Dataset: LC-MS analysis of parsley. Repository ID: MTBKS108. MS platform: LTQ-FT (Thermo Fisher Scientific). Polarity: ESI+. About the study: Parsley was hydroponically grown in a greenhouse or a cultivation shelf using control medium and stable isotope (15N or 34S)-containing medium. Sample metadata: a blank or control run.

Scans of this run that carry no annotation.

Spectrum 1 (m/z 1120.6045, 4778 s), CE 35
MAIN PEAKS (>15%) at m/z 746.1375; 753.5943; 983.8875; 1002.2501; 1061.0426; 1074.3357; 1081.6774; 1097.1243; 1097.8719; 1102.2482; 1106.1201.
OTHER PEAKS (<15%) at m/z 1013.0176.

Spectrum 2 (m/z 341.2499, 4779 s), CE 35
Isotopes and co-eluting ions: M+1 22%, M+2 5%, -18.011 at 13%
MAIN PEAKS (>15%) at m/z 325.2824.

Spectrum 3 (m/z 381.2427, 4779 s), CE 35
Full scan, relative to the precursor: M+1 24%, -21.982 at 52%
MAIN PEAKS (>15%) at m/z 363.3101.

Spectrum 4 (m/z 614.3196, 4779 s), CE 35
MAIN PEAKS (>15%) at m/z 544.2737; 560.3467; 567.7928; 578.4245; 591.7756; 593.6850; 595.4569; 596.4814; 599.0438; 605.0501.
OTHER PEAKS (<15%) at m/z 309.2830; 326.0840; 333.1606; 369.8010; 408.4694; 443.2082; 479.1906; 499.5994; 509.8781; 514.7603; 523.6003; 553.2602; 554.8265; 568.5269; 575.5250; 577.4359; 597.4929; 599.8045.

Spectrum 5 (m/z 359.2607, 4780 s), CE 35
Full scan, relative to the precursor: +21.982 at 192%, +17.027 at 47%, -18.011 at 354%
MAIN PEAKS (>15%) at m/z 340.3954; 341.3595.

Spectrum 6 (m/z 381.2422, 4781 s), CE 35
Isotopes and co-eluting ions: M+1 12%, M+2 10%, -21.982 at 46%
MAIN PEAKS (>15%) at m/z 363.2892.

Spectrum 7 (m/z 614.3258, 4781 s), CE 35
MAIN PEAKS (>15%) at m/z 395.2804; 595.5114; 596.2686; 597.4646.
OTHER PEAKS (<15%) at m/z 249.9751; 269.0222; 282.1463; 307.3804; 351.2013; 363.6938; 401.7286; 409.3927; 427.1843; 451.0826; 474.3916; 481.2867; 483.3408; 508.9374; 509.8321; 514.5629; 525.3853; 528.4401; 569.6655; 570.5334; 576.2927; 584.6468; 585.6182.

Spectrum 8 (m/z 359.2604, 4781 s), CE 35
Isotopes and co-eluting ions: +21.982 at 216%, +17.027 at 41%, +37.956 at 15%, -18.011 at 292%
MAIN PEAKS (>15%) at m/z 340.3929; 341.3451.

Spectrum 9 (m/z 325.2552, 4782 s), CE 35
MAIN PEAKS (>15%) at m/z 268.1385; 269.1862; 307.2377.
OTHER PEAKS (<15%) at m/z 247.2738.

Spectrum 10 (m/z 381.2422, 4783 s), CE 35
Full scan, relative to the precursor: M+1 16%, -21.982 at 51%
MAIN PEAKS (>15%) at m/z 363.3590.
OTHER PEAKS (<15%) at m/z 171.0266.

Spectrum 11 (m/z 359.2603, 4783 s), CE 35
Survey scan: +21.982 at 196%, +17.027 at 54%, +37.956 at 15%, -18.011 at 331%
MAIN PEAKS (>15%) at m/z 314.3394; 341.3594.
OTHER PEAKS (<15%) at m/z 106.0376; 296.3611.

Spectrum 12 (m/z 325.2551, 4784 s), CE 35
MAIN PEAKS (>15%) at m/z 268.1769; 269.1517; 307.2436.
OTHER PEAKS (<15%) at m/z 95.0197; 109.0689; 123.0875.

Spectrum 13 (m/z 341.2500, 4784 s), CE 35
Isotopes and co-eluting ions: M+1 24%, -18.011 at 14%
MAIN PEAKS (>15%) at m/z 323.2500; 324.3239.
OTHER PEAKS (<15%) at m/z 109.0560; 135.1272; 149.0460; 247.2926; 314.3868.

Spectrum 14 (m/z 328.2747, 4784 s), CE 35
MAIN PEAKS (>15%) at m/z 310.2823.
OTHER PEAKS (<15%) at m/z 228.0343; 250.1699; 282.2519; 300.2001.

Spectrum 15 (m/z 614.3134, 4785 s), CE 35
MAIN PEAKS (>15%) at m/z 263.1452; 315.1417; 368.3052; 395.7155; 400.2832; 439.5159; 464.1672; 479.2745; 510.4610; 526.1041; 539.3118; 554.8693; 555.7684; 557.7300; 567.4833; 569.6354; 571.0511; 578.2006; 590.7356; 595.6712; 596.3219; 597.1758; 601.9077; 605.9485.
OTHER PEAKS (<15%) at m/z 223.1914; 284.1293; 394.4531; 517.0444.

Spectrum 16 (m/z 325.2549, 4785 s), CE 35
MAIN PEAKS (>15%) at m/z 247.3014; 268.1771; 269.1911; 307.1481.
OTHER PEAKS (<15%) at m/z 211.1238.

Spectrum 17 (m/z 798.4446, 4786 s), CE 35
MAIN PEAKS (>15%) at m/z 445.3093; 451.4103; 489.3618; 511.4806; 525.5930; 553.3527; 658.3808; 667.2216; 698.6382; 724.5961; 739.6951; 762.6132; 775.1686; 780.7217; 781.4207.
OTHER PEAKS (<15%) at m/z 331.2953; 401.4042; 431.1846; 502.2034; 583.4323; 592.7082; 604.4890; 621.0836; 626.5482; 734.5099; 740.5762; 747.7227; 754.7153.

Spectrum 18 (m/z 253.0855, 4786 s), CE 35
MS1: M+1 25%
MAIN PEAKS (>15%) at m/z 151.0752; 152.0857; 225.0847; 236.2462; 238.0507.
OTHER PEAKS (<15%) at m/z 129.0573; 179.1720; 185.2395; 195.1976; 197.2206; 198.0814; 208.0086; 213.1000; 217.2156; 219.2177; 226.1761; 235.1020; 237.2141; 239.1407.

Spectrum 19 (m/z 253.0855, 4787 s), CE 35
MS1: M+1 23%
MAIN PEAKS (>15%) at m/z 150.9748; 225.2316; 235.1062; 238.0553.
OTHER PEAKS (<15%) at m/z 122.9017; 128.9620; 154.0583; 167.1947; 177.0256; 197.2048; 211.1015; 211.9477; 217.1040; 224.0646; 239.1278.

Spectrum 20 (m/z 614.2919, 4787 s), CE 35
MAIN PEAKS (>15%) at m/z 351.3247; 358.7513; 483.3141; 539.2158; 558.0081; 567.8360; 569.1579; 573.3036; 575.9210; 584.4185; 591.9189; 595.2609; 596.0956; 596.7492; 604.7480; 605.6139.
OTHER PEAKS (<15%) at m/z 255.1385; 281.2369; 376.1674; 419.9160; 455.2871; 457.7665; 461.6711; 466.3819; 553.4365; 555.8563; 566.4943; 582.3729.

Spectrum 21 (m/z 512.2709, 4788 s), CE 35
MAIN PEAKS (>15%) at m/z 368.1329; 401.7368; 418.9310; 466.3795; 470.7187; 475.5289; 493.7392; 494.4228; 502.8117.
OTHER PEAKS (<15%) at m/z 154.1357; 250.8671; 257.3137; 307.3016; 310.3271; 356.2378; 393.2527; 399.4666; 406.1077; 407.2677; 411.5024; 437.2896; 438.3082; 445.2443; 449.3531; 451.3298; 463.0828; 476.7661; 487.2213.

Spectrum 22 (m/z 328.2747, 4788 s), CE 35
MAIN PEAKS (>15%) at m/z 309.3751; 310.2714.
OTHER PEAKS (<15%) at m/z 214.0622; 226.9960; 228.0683; 250.2570; 282.2274.

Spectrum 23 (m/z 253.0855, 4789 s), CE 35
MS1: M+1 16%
MAIN PEAKS (>15%) at m/z 151.0015; 225.1339; 235.1703; 238.1485.
OTHER PEAKS (<15%) at m/z 129.0085; 151.9363; 175.0282; 178.9194; 197.0325; 207.2658; 211.1463; 217.2005; 224.1983; 239.2205.

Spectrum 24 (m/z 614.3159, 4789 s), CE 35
MAIN PEAKS (>15%) at m/z 178.1935; 275.2760; 338.2943; 360.3014; 409.0999; 425.0268; 441.1342; 445.7053; 463.0345; 467.4371; 484.0582; 507.3848; 509.7823; 514.0042; 522.0889; 553.6332; 555.0323; 558.7148; 567.4137; 571.8365; 572.8099; 577.8207; 579.0965; 595.3888; 596.5198; 597.2979; 604.0452; 605.8882.

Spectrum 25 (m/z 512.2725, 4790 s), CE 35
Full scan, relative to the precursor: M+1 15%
MAIN PEAKS (>15%) at m/z 339.3823; 452.4002; 467.5190; 493.1690; 494.2885; 495.0887; 503.1451.
OTHER PEAKS (<15%) at m/z 226.1062; 294.1637; 297.2059; 300.9514; 313.8195; 320.3130; 341.3448; 354.7425; 374.3317; 376.7008; 423.0836; 426.2916; 431.2574; 459.7960; 461.2933; 462.1053; 464.2197; 466.2765; 470.7619; 471.8845; 477.8597.

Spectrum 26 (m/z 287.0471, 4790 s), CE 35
MAIN PEAKS (>15%) at m/z 151.0460; 231.1817; 246.0298; 255.2587; 268.2564; 269.2272; 272.2450; 287.0500.
OTHER PEAKS (<15%) at m/z 95.0853; 152.0900; 162.8340; 171.0939; 183.1378; 184.9221; 190.1073; 201.1299; 211.1247; 222.8100; 225.0607; 229.1785; 242.8464; 245.3069; 252.2593; 253.1397; 259.1534; 270.1219; 273.1943; 278.2484.

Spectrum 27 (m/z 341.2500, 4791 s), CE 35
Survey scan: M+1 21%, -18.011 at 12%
MAIN PEAKS (>15%) at m/z 323.2591.
OTHER PEAKS (<15%) at m/z 247.2848.

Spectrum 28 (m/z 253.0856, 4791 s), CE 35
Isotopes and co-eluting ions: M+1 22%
MAIN PEAKS (>15%) at m/z 151.0092; 225.1914; 235.1578; 238.1097.
OTHER PEAKS (<15%) at m/z 129.0374; 152.0933; 197.1209; 224.1302.

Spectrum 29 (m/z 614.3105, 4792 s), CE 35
MAIN PEAKS (>15%) at m/z 327.2273; 378.7387; 452.4591; 484.4197; 513.4705; 543.3792; 555.5407; 568.1335; 578.4661; 582.2256; 591.5065; 595.4068; 596.4879; 597.2612.
OTHER PEAKS (<15%) at m/z 251.0645; 267.9475; 355.3574; 377.3654; 385.4109; 394.3444; 443.4787; 453.3787; 459.3972; 473.1739; 551.2681; 560.9489; 573.0143; 604.9365.

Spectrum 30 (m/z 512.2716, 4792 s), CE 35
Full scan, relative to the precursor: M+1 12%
MAIN PEAKS (>15%) at m/z 238.1893; 286.9806; 306.2605; 361.0693; 447.2814; 482.3090; 494.3273; 495.2260; 503.3912.
OTHER PEAKS (<15%) at m/z 274.3422; 293.2513; 296.1851; 357.8835; 379.3885; 391.1848; 409.7672; 423.4844; 438.6606; 451.4555; 452.8546; 458.9809; 465.3453; 466.2924; 469.3809; 474.7665; 476.5659; 477.4509; 512.2728.

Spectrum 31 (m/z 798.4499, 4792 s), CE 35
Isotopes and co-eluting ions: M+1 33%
MAIN PEAKS (>15%) at m/z 401.2670; 445.3597; 489.3100; 533.3865; 658.5748; 698.4523; 707.2284; 779.8289; 780.6824; 781.7685.
OTHER PEAKS (<15%) at m/z 231.0269; 315.7221; 329.0394; 357.2959; 417.1529; 435.4905; 466.7672; 545.4017; 606.6376; 611.6100; 667.4138; 694.0169; 700.7189; 708.6134; 758.2117; 759.6420; 770.8974; 775.8469.

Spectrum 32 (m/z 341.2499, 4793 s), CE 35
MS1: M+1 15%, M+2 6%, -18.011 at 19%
MAIN PEAKS (>15%) at m/z 323.2389.
OTHER PEAKS (<15%) at m/z 135.0598; 247.2872.

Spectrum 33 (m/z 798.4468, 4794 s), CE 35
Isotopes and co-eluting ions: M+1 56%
MAIN PEAKS (>15%) at m/z 401.3135; 445.1750; 489.1880; 547.6149; 549.5959; 682.5784; 698.7510; 780.8141; 781.5650.
OTHER PEAKS (<15%) at m/z 335.3515; 357.3386; 362.9892; 372.3576; 391.4264; 435.2446; 471.4557; 533.2877; 611.3553; 670.4153; 714.3542; 761.8885; 763.2696; 770.2272; 790.4052.

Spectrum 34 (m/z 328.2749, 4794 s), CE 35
MAIN PEAKS (>15%) at m/z 310.2681.
OTHER PEAKS (<15%) at m/z 227.2892; 250.3053; 282.2854.

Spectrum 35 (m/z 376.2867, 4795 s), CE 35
MAIN PEAKS (>15%) at m/z 151.0245; 335.0538; 340.1024; 341.1362; 358.0860; 359.1151.
OTHER PEAKS (<15%) at m/z 198.9512; 210.9523; 233.9366; 247.1278; 271.0211; 275.3201; 288.1219; 299.3353; 302.2010; 307.2643; 318.3768; 328.2932; 330.0504; 330.7653; 333.2921; 345.6605; 348.2312; 360.9297; 364.7000; 366.4285; 367.7913; 374.1258.

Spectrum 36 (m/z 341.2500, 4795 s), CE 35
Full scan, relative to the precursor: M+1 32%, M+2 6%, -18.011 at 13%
MAIN PEAKS (>15%) at m/z 323.2627.
OTHER PEAKS (<15%) at m/z 247.2256.

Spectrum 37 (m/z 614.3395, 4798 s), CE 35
MAIN PEAKS (>15%) at m/z 537.8604; 578.1183; 593.2189; 595.4522; 596.1083; 596.7336.
OTHER PEAKS (<15%) at m/z 177.1661; 195.1559; 253.0715; 255.1360; 264.1862; 265.2961; 369.4225; 450.5370; 499.9721; 503.8012; 509.5749; 533.6551; 544.1546; 553.1000; 553.7873; 554.7056; 557.3628; 559.2394; 567.8182; 581.3489; 598.0287; 604.2476.

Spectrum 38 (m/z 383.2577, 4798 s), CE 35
MAIN PEAKS (>15%) at m/z 365.2982.
OTHER PEAKS (<15%) at m/z 309.2579; 341.8687.

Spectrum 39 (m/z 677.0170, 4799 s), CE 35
MAIN PEAKS (>15%) at m/z 565.2499; 574.6188; 589.1984; 622.9349; 629.5045; 631.0604; 634.6634; 638.5131; 642.1821; 650.2050; 653.8691; 657.6068; 658.4867; 659.6048; 667.5009; 668.1935.
OTHER PEAKS (<15%) at m/z 347.1201; 415.2783; 469.1530; 583.1934; 605.9127; 613.6350; 614.5387; 625.3765; 632.5880; 648.3381; 656.2650; 662.3565.

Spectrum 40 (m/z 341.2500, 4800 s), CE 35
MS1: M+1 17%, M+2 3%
MAIN PEAKS (>15%) at m/z 325.2776.

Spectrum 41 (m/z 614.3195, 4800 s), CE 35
MAIN PEAKS (>15%) at m/z 378.7526; 395.3870; 411.3232; 457.4688; 468.3920; 542.8417; 557.4611; 566.4701; 567.8011; 569.8376; 578.3262; 590.7302; 591.6823; 594.9070; 595.8532; 596.5529; 604.9865.
OTHER PEAKS (<15%) at m/z 313.3038; 328.3370; 355.2648; 357.3585; 389.2823; 513.3604; 514.2861; 527.5809; 533.2346; 564.1911; 582.2739.

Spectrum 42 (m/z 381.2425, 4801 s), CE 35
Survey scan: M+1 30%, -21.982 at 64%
MAIN PEAKS (>15%) at m/z 365.3116.
OTHER PEAKS (<15%) at m/z 341.7328.

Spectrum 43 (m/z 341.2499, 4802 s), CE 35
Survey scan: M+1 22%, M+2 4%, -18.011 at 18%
MAIN PEAKS (>15%) at m/z 325.2158.

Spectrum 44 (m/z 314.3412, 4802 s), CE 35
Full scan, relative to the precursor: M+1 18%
MAIN PEAKS (>15%) at m/z 272.8222; 286.3293; 297.3045.
OTHER PEAKS (<15%) at m/z 146.9454; 171.0011; 174.1533; 209.8441; 220.2818; 230.1713; 245.0230; 246.9131; 269.2918; 278.0977; 291.9552; 304.9373.

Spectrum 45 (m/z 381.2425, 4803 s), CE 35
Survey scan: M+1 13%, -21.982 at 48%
MAIN PEAKS (>15%) at m/z 364.3070; 365.3123.
OTHER PEAKS (<15%) at m/z 341.8360.

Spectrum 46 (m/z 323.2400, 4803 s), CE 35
MAIN PEAKS (>15%) at m/z 183.0885; 245.3029; 265.1701; 268.1454; 305.3154; 308.3498.
OTHER PEAKS (<15%) at m/z 104.8986; 107.0110; 109.0159; 111.0018; 121.0167; 131.0465; 133.0490; 140.9680; 149.0954; 156.9760; 167.0262; 171.0233; 185.1948; 197.0786; 205.1163; 209.1816; 213.1306; 225.0898; 241.0874; 263.1662; 277.1894; 295.2592.

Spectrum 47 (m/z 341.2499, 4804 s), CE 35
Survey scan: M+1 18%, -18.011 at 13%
MAIN PEAKS (>15%) at m/z 325.3072.

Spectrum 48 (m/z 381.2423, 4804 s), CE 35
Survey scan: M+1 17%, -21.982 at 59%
MAIN PEAKS (>15%) at m/z 363.3385.
OTHER PEAKS (<15%) at m/z 371.3200.

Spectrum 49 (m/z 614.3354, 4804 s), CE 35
MAIN PEAKS (>15%) at m/z 331.1534; 398.3956; 415.2631; 419.3584; 511.3732; 519.1732; 567.3784; 568.4495; 569.7117; 578.1192; 584.1824; 593.4950; 595.4520; 596.3619; 597.8011.
OTHER PEAKS (<15%) at m/z 385.4031; 417.7939; 426.3437; 443.3897; 461.9967; 470.9837; 506.3221; 521.0910; 553.5117; 554.2591; 571.5928; 573.1264; 604.6179.

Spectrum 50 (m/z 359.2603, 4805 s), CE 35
MAIN PEAKS (>15%) at m/z 341.2902.
OTHER PEAKS (<15%) at m/z 251.3159; 323.1692.

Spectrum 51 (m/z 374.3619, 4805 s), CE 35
MAIN PEAKS (>15%) at m/z 356.4406.
OTHER PEAKS (<15%) at m/z 121.9523; 338.4189.
